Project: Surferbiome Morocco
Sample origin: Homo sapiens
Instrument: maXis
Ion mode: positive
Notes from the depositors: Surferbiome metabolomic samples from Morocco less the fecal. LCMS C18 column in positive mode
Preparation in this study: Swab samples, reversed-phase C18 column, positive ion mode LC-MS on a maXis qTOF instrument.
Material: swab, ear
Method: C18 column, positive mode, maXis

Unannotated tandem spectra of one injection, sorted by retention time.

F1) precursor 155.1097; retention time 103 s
strong (>30%): 95.0521 96.0527 97.0685 104.9483 105.0746 109.0710 110.0113 111.0793 137.0596 138.0715 139.0777 140.0411 152.0466 155.1114

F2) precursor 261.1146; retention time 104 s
strong (>30%): 95.0521 101.0589 122.0759 144.1120 163.0761 164.1058 169.0883 177.9908 180.0733 188.0688 201.1166 209.1207 243.1153 249.0599

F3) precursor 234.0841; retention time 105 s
strong (>30%): 95.0541 109.0524 137.0993 177.0744 188.0828 199.0948 200.0637 201.1110 204.0761 207.0629 217.1090 221.1385 232.0564 234.0873

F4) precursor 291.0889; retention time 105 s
strong (>30%): 107.0502 114.0594 123.0463 139.0418 194.0643 237.1561 251.0664 257.0757 289.1049 289.1326 291.0848
medium (5-30%): 132.1020 165.0676 180.0733

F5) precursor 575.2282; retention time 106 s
strong (>30%): 337.1097 365.1406 366.1371
medium (5-30%): 163.0913 167.1064 195.0597 199.1032 263.0831 265.1021 281.1315 298.0946 339.1398 366.1989 373.1219

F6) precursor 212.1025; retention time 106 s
strong (>30%): 105.0352 149.0632
medium (5-30%): 91.0562 98.0542 109.0669 131.9581 150.0694 156.0509 165.0902 191.0907 193.0549 193.0881 195.1004 195.1458

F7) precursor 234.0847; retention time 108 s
strong (>30%): 87.9123 107.0850 117.0615 152.1201 157.0929 161.9964 162.1026 170.9724 183.0609 199.0980 211.0663 215.0908 217.1071 234.0834

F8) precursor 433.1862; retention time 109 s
strong (>30%): 118.0890 233.0802 234.0842 304.0713 356.1909
medium (5-30%): 105.0684 120.0983 139.0400 223.0959 225.1436 232.1528 235.1335 257.1263 263.1288

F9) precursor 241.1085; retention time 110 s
strong (>30%): 99.0465 124.0779 127.0837 135.0469 143.1079 151.0382 162.1353 167.1163 183.0621 213.0924 223.1046 224.1406 225.1167 225.1487

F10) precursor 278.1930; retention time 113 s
strong (>30%): 91.0555 118.0884 233.1322 243.1658 278.1922
medium (5-30%): 123.0881 139.1081 163.0439 167.0111 179.1117 207.0626 244.1213 259.1255 268.0690

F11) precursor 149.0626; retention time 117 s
strong (>30%): 149.0632
medium (5-30%): 105.0352 106.0386
weak (<5%): 107.0460 108.0809 113.0574 121.0917 123.0804 134.9386

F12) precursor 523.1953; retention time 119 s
strong (>30%): 337.1070
medium (5-30%): 204.1241 209.0799 257.1997 283.1512 311.1612 338.1103
weak (<5%): 121.0609 183.1169 245.2750 255.0619 261.1238 297.1362 323.1451

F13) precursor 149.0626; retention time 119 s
strong (>30%): 149.0623
medium (5-30%): 105.0354
weak (<5%): 83.9780 97.0723 98.0245 106.0452 113.0657 117.0377 121.0718 123.0615 130.1009 131.1029 135.0377 141.0442

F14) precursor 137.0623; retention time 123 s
strong (>30%): 137.0634
medium (5-30%): 94.0430 121.0718 122.0361

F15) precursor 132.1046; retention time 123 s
strong (>30%): 86.0990 132.1053
medium (5-30%): 86.1119 87.1004 89.9498 95.0539 112.0198 113.0638 113.9679 124.9897

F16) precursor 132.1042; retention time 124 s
strong (>30%): 86.0992 132.1054
medium (5-30%): 84.9609 87.1033 91.0542 105.0725 115.0379

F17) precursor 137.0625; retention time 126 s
strong (>30%): 137.0623
medium (5-30%): 91.0542 91.1225 114.9718 115.9051 116.0014 122.0406

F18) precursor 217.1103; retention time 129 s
strong (>30%): 111.0823 113.0954 139.0768 155.1086 155.1482 179.0051 195.0484 197.7981 198.1553 199.0965 200.1353 206.0856 211.0403 217.1092

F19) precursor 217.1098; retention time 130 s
strong (>30%): 76.0416 109.1001 115.0828 130.1241 132.0472 139.0761 153.0976 161.0833 171.1364 181.1232 195.0521 199.1007 201.1174 217.1095

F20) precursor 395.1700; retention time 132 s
strong (>30%): 209.0826
medium (5-30%): 167.0718 179.1966 181.0561 183.0731 184.0708 186.0815 210.0856 211.0962 264.1576 291.0392 300.1171 323.1809 393.2099

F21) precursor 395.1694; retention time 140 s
strong (>30%): 209.0807 393.2126
medium (5-30%): 95.0482 183.0893 210.0847 210.1375 211.0953 223.0995 261.0621 377.1779
weak (<5%): 166.0672 225.0542 276.1575 319.2018

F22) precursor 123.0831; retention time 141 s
strong (>30%): 82.0241 95.0877 105.0721 111.0416 123.0848
medium (5-30%): 79.0734 104.1029

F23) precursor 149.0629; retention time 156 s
strong (>30%): 149.0633
medium (5-30%): 105.0358
weak (<5%): 95.0898 96.0898 106.0384 114.0445 115.0081 120.0832 122.0648 131.0918 132.9051 142.0898 143.0011 146.9935

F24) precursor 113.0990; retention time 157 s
strong (>30%): 95.0880 113.1004
medium (5-30%): 79.0557 93.0741

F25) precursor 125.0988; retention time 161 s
strong (>30%): 125.0983
medium (5-30%): 79.0577 81.0723 83.0879 91.0562 97.0294 97.1041 106.0795 107.0877

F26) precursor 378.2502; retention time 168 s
strong (>30%): 143.1088 181.0522 189.1117 207.0655 249.1899 250.1524 324.2172 343.2287
medium (5-30%): 119.0536 207.1027 227.1316 325.1833 333.1299 378.2543

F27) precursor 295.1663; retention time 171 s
strong (>30%): 295.1674
medium (5-30%): 85.0654 121.0416 139.0524 139.1112 149.0972 166.0850 203.1426 209.1178 231.1244 261.1568 277.1457 277.1854 279.1366

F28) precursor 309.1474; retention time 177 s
strong (>30%): 309.1471
medium (5-30%): 139.0531 149.1010 155.1117 163.1203 197.1204 209.1557 231.1050 271.1571 289.1700 291.1393 293.1738 293.2114 307.1519

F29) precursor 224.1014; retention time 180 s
strong (>30%): 83.0885 93.0242 119.0875 155.0689 161.0967 165.0862 167.1106 169.0644 179.0761 189.0937 190.0724 205.1307 207.1020 207.1384

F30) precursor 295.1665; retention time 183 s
strong (>30%): 295.1676
medium (5-30%): 111.0813 119.0865 121.0418 139.0521 153.0922 175.1510 185.1322 187.1504 240.1591 259.1382 277.1085 277.1562 279.1858

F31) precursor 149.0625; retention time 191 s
strong (>30%): 149.0619
medium (5-30%): 105.0359 105.0582 107.0887
weak (<5%): 104.9890 105.0745 106.0344 116.0036 133.0310 133.0540

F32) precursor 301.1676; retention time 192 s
strong (>30%): 163.1149 181.1245 183.1484 207.1027 247.1728 267.1617 268.1677 282.2103 301.1663
medium (5-30%): 107.0529 125.0978 149.0998 165.0721 283.1566

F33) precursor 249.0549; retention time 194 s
strong (>30%): 95.0889 105.0348 107.0891 121.1178 139.0777 145.1068 188.1480 213.1117 223.1083 249.0579
medium (5-30%): 123.0815 123.1212 205.1250 233.1354

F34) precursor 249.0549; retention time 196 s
strong (>30%): 97.0684 105.0338 154.9897 173.0999 185.1553 249.0514
medium (5-30%): 124.9898 141.0939 156.9957 167.1139 180.9330 203.0718 232.1439 243.0542

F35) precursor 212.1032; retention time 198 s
strong (>30%): 105.0358 149.0631
medium (5-30%): 150.0652

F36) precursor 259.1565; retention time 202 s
strong (>30%): 97.0312 101.0608 121.1068 161.0943 165.0950 187.1149 187.1364 203.1314 243.1788 259.1586
medium (5-30%): 88.1099 115.0421 141.1041 211.1615

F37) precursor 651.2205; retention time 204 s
strong (>30%): 337.1069
medium (5-30%): 335.1856 337.1983 338.1093 351.2156
weak (<5%): 95.0501 181.0533 309.1632 323.1479 338.2047 339.1838 365.1328 381.1954 409.7312

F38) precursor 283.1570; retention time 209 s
strong (>30%): 137.0619 139.1165 163.1139 183.1050 209.1215 219.1356 223.1024 247.1387 247.1757 249.1534 249.2042 253.0860 265.1431 267.1479

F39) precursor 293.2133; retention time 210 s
strong (>30%): 95.0866 119.0884 127.1122 150.0993 153.0950 155.1061 163.1470 193.1597 219.1386 230.0197 259.1481 275.1079 277.1425 277.1509

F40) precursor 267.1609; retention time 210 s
strong (>30%): 249.1108 249.1536 267.1616
medium (5-30%): 95.0889 105.0807 111.0821 121.1027 129.0559 131.0917 145.1029 149.0612 241.0379 246.0757 248.1318

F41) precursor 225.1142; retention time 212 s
strong (>30%): 91.0556 99.0480 151.1164 153.0953 160.0896 207.1125 207.1425 209.1576 225.1111
medium (5-30%): 96.0763 99.0805 135.0381 147.1215 183.0718

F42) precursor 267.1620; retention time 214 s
strong (>30%): 87.0466 109.1031 149.0614 149.0994 161.1374 165.0621 166.1057 167.1089 189.1316 206.1314 214.0777 223.0847 249.1494 251.1314

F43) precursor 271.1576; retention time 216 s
strong (>30%): 271.1577
medium (5-30%): 98.0738 105.0339 105.0726 112.0515 123.0816 131.0007 164.1567 171.0765 184.1074 251.1187 253.1071 253.1528 255.1701

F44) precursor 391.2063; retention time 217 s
strong (>30%): 123.0819 213.1120 227.1318 243.1254 389.1924 391.2111
medium (5-30%): 89.0642 95.0870 111.0814 119.0868 201.1052 217.1557 231.1224 355.2168

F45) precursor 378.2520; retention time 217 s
strong (>30%): 95.0870 107.0515 127.0755 147.0838 167.1114 185.0986 249.1507 287.1526 305.1577 343.2117 349.1858 350.1893 361.2481 376.2534

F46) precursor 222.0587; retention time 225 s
strong (>30%): 119.0897 123.0837 147.0899 149.1001 153.0950 183.0892 184.0911 199.1114 200.0887 201.0975 204.1156 205.1250 209.0640 222.0607

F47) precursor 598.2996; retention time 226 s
strong (>30%): 184.0760 598.3028
medium (5-30%): 163.0748 203.1115 265.1050 325.1565 351.1856 428.1941 441.6833 543.3086 550.3321 595.3459 596.2924 596.3458

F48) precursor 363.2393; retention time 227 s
strong (>30%): 127.0808 137.0628 139.1129 167.0719 181.0484 189.1145 203.1290 217.1472 260.1540 293.2109 345.2311 361.1303 361.1808 361.1941

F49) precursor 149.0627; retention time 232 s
strong (>30%): 149.0629
medium (5-30%): 83.0516 105.0359 106.0426
weak (<5%): 87.9644 99.8693 105.0603 109.0377 116.9798 131.0712 132.0036 140.9428

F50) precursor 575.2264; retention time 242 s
strong (>30%): 278.1913 337.1076
medium (5-30%): 165.0907 183.1414 191.0849 233.1358 261.1128 262.1141 279.1548 279.1972 338.1132 339.1749 365.1349 477.2677

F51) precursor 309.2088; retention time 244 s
strong (>30%): 95.0879 107.0850 149.1510 159.1174 163.1127 181.1229 223.1528 227.1662 271.1427 273.1909 275.2027 289.1127 291.1982 293.2149

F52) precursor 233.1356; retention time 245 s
strong (>30%): 233.1360
medium (5-30%): 91.0563 99.0447 149.1001 157.0531 173.0921 192.0921 197.1585 203.0851 204.0968 204.1157 205.1080 206.1066 217.1042

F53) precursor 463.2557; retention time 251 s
strong (>30%): 132.1046 137.0620 155.1075 203.1366 217.1478 227.1300 245.1414 275.1510 301.1690 427.2337 428.2323 429.2337 443.2683 445.2481

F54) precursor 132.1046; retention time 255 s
strong (>30%): 86.0995 132.1046
medium (5-30%): 87.4283 108.5380 122.1834

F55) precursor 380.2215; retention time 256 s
strong (>30%): 123.1175 131.0872 149.0626 163.1148 191.1785 233.1939 240.1616 251.2053 308.2226 326.2389 344.2016 362.2116 363.2164 380.2267

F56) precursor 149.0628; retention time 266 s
strong (>30%): 149.0639
medium (5-30%): 105.0348
weak (<5%): 78.9975 90.0480 93.0319 106.0394 137.9384 147.1093

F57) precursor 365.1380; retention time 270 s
strong (>30%): 365.1385
medium (5-30%): 97.1017 137.0548 151.0701 153.0924 157.0529 167.1074 195.1027 207.7639 209.1213 328.2605 329.2156 349.2480 363.1748

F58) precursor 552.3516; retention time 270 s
strong (>30%): 290.2141 552.3529
medium (5-30%): 125.0990 184.0771 192.1413 245.1426 279.1638 308.2226 382.2567 387.2172 453.3134 549.2992 550.3121 550.3795

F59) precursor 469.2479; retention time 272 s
strong (>30%): 132.1021 149.0664 165.0974 225.1091 243.1277 260.1663 275.1603 277.1819 295.1974 467.2256
medium (5-30%): 177.1454 239.9648 261.1074 326.1425

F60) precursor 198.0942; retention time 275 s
strong (>30%): 198.0937
medium (5-30%): 105.0363 108.0475 109.0599 139.1151 143.0842 144.0822 154.0730 155.0194 155.0747 175.0818 178.0728 182.1034
weak (<5%): 108.0684

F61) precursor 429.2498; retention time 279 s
strong (>30%): 151.1179 157.0900 189.1055 207.1440 221.1575 227.1286 375.2500 377.2688 393.2698 395.2793 396.2823 409.2186 413.2597 427.2295

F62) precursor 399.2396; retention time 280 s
strong (>30%): 93.0727 141.0937 185.1237 193.1273 211.1338 227.1296 365.1982 379.2449 383.2349 397.2324 399.2406
medium (5-30%): 99.0446 109.1069 183.1436

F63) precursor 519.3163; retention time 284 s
strong (>30%): 107.0897 171.1043 187.1130 189.1083 218.1477 223.1346 227.1343 347.1808 388.2498 481.2905 483.2639 501.3092 516.2742 517.3116

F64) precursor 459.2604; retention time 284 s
strong (>30%): 109.1031 125.0990 149.0628 204.1006 209.1141 227.1328 245.1346 253.1448 271.1528 425.2618 439.2567 441.2520 442.2467 457.2915

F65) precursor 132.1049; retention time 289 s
strong (>30%): 86.0995 132.1056
medium (5-30%): 86.0067 87.1019 105.0704 113.9637 126.9911

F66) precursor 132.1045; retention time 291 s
strong (>30%): 86.0991 132.1042
medium (5-30%): 84.0273 87.0978 90.9822 115.9651

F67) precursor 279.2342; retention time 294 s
strong (>30%): 121.1046 279.2351
medium (5-30%): 105.0337 109.1037 151.1482 153.1286 179.0934 191.0902 206.1110 218.1126 233.1354 256.1549 261.1516 263.2063

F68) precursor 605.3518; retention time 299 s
strong (>30%): 227.1283 245.1395 337.1092 417.2465 587.3290 603.3514 603.3864
medium (5-30%): 171.1046 228.1306 229.1470 333.1950 401.2186 415.2436 569.2998

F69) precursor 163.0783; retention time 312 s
strong (>30%): 105.0360 163.0796
medium (5-30%): 87.0978 106.0413 109.0294 119.1027 139.9816

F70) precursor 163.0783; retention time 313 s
strong (>30%): 91.0446 105.0359 106.0404 141.0630 145.1051 163.0801
medium (5-30%): 135.0446

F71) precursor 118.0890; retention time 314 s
strong (>30%): 118.0892
medium (5-30%): 91.0522 92.1099

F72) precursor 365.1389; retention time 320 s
strong (>30%): 365.1387
medium (5-30%): 86.0971 133.0862 177.1245 194.1546 241.1306 243.1059 275.2063 317.2232 329.2638 349.1994 349.2402 356.1989 363.3157

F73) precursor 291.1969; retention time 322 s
strong (>30%): 123.0836 186.0814 191.1096 211.2079 229.1161 291.1937
medium (5-30%): 99.0842 183.0891 191.0437 209.1185 210.1517 219.1120 271.2890 289.1363

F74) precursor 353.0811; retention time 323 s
strong (>30%): 353.0799
medium (5-30%): 93.0720 103.0770 123.0505 185.0983 195.0926 196.1352 219.2266 225.1585 260.1920 261.2255 319.2278 346.1966 351.2233

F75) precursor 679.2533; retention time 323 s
strong (>30%): 184.0735 337.1063 365.1384 366.1388
medium (5-30%): 137.1346 149.0601 307.1431 319.2297 338.1070 357.2496 363.1866 367.2123 661.3830 677.4497

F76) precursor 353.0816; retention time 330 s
strong (>30%): 337.2057 353.0822
medium (5-30%): 81.0762 83.0860 97.1037 99.0477 104.9849 109.1021 134.9524 149.0685 162.1431 259.2057 289.1770 309.1638

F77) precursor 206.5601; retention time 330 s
strong (>30%): 105.0358 179.0052 195.0525
medium (5-30%): 97.1057 106.0411 123.8656 178.1073 195.9016 196.1314 196.2078 197.0123 200.9867 204.0247 204.0575

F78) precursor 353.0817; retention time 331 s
strong (>30%): 353.0827
medium (5-30%): 107.0892 132.0950 181.1310 189.0297 189.0953 189.1172 211.1212 221.1618 243.2177 261.2451 317.2478 335.2644 351.2539

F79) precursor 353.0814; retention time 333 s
strong (>30%): 353.0786
medium (5-30%): 99.0848 145.1028 175.1379 187.0425 211.0922 242.1965 291.1984 311.6818 331.1967 333.2749 335.2555 335.3174 336.2098

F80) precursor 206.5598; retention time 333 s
strong (>30%): 105.0361 160.9919 179.0054 195.0506 204.0572
medium (5-30%): 104.9584 105.0725 136.9711 163.1063 178.1152 179.0316 186.0462 190.1107 197.0144

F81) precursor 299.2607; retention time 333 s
strong (>30%): 88.9890 95.0889 111.1201 141.1303 149.0983 159.0622 181.1255 193.1614 239.2358 274.1426 281.2504 282.2815 283.2876 299.2651

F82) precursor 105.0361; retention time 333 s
strong (>30%): 105.0354
medium (5-30%): 102.9520

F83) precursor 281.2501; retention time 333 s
strong (>30%): 85.0636 95.0865 123.1182 135.1179 149.0612 165.1322 179.1477 244.1679 248.7239 253.2619 254.2522 260.0223 265.2126 281.2534

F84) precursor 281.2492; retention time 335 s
strong (>30%): 95.0859 97.1016 105.0399 107.0894 109.1026 110.0655 123.0925 150.0187 179.1795 207.1027 223.1410 262.1828 263.2427 281.2487

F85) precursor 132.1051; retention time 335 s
strong (>30%): 86.0994 132.1053
medium (5-30%): 87.1108 104.9320

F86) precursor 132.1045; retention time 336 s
strong (>30%): 86.0993 132.1046
medium (5-30%): 87.1043 105.0725 122.0845

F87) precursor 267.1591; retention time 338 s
strong (>30%): 267.1590
medium (5-30%): 251.2041
weak (<5%): 99.0802 165.0975 169.1060 181.1603 197.0829 209.1205 216.0830 236.8741 248.1348 249.1481 250.1951 265.1426

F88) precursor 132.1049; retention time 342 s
strong (>30%): 86.0984 132.1058
medium (5-30%): 87.1015 97.0136 116.0636

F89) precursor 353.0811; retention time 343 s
strong (>30%): 351.1234 353.0767
medium (5-30%): 95.0133 151.1142 169.0913 170.1028 180.1398 184.0857 186.9747 331.1970 335.2862 337.2447 351.2173 351.2524

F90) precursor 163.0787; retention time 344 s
strong (>30%): 163.0778
medium (5-30%): 91.0562 105.0371 119.0496 137.0666 143.0581
weak (<5%): 139.9864

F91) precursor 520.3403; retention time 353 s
strong (>30%): 102.0684 121.0652 144.1131 184.0745 210.1152 211.1008 303.2008 337.1086 419.2533 517.3201 520.3354
medium (5-30%): 131.0893 322.2343 502.3290
